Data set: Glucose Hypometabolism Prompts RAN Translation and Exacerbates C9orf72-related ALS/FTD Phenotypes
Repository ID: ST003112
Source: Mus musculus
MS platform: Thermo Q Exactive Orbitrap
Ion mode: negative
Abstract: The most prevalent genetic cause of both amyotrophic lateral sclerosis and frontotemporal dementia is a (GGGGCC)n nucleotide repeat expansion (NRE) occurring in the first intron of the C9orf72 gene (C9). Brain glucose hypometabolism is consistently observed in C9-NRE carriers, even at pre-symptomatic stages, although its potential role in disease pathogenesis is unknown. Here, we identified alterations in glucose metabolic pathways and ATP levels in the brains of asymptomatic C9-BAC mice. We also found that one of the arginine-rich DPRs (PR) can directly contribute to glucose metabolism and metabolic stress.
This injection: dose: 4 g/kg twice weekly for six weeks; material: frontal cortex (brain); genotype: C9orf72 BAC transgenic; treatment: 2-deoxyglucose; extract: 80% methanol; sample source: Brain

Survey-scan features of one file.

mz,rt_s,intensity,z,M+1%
86.516,654,1.6e5,-,-
77.016,654,1.4e5,-,-
286.060,654,1.1e5,-,-
565.098,654,1.1e5,-,-
520.072,654,9.5e4,-,-
444.033,654,8.2e4,-,-
77.015,654,6.8e4,-,-
78.958,654,6.5e4,-,-
87.020,654,6.3e4,-,-
616.060,654,4.3e4,-,-
150.019,654,4.2e4,-,-
138.031,654,4.0e4,-,-
96.945,654,3.8e4,-,-
537.099,654,3.7e4,-,-
115.015,654,3.2e4,-,-
77.128,654,2.7e4,-,-
876.184,655,2.0e5,1,30
228.064,655,8.7e4,-,-
78.959,655,8.6e4,-,-
196.054,655,5.8e4,-,-
153.019,655,5.7e4,-,-
596.118,655,4.9e4,-,-
78.957,655,4.7e4,-,-
427.979,655,4.6e4,-,-
191.010,655,4.4e4,-,-
216.099,655,3.9e4,-,-
176.035,655,2.4e4,-,-
346.073,657,2.9e5,-,-
542.114,657,8.7e4,-,-
122.985,657,7.4e4,-,-
268.930,657,6.5e4,-,-
425.981,657,5.1e4,-,-
160.061,657,3.0e4,-,-
159.103,657,2.9e4,-,-
129.022,657,2.6e4,-,-
428.058,658,1.7e5,-,-
249.055,658,1.5e5,-,-
509.114,658,7.7e4,-,-
154.087,658,4.9e4,-,-
290.954,658,4.3e4,-,-
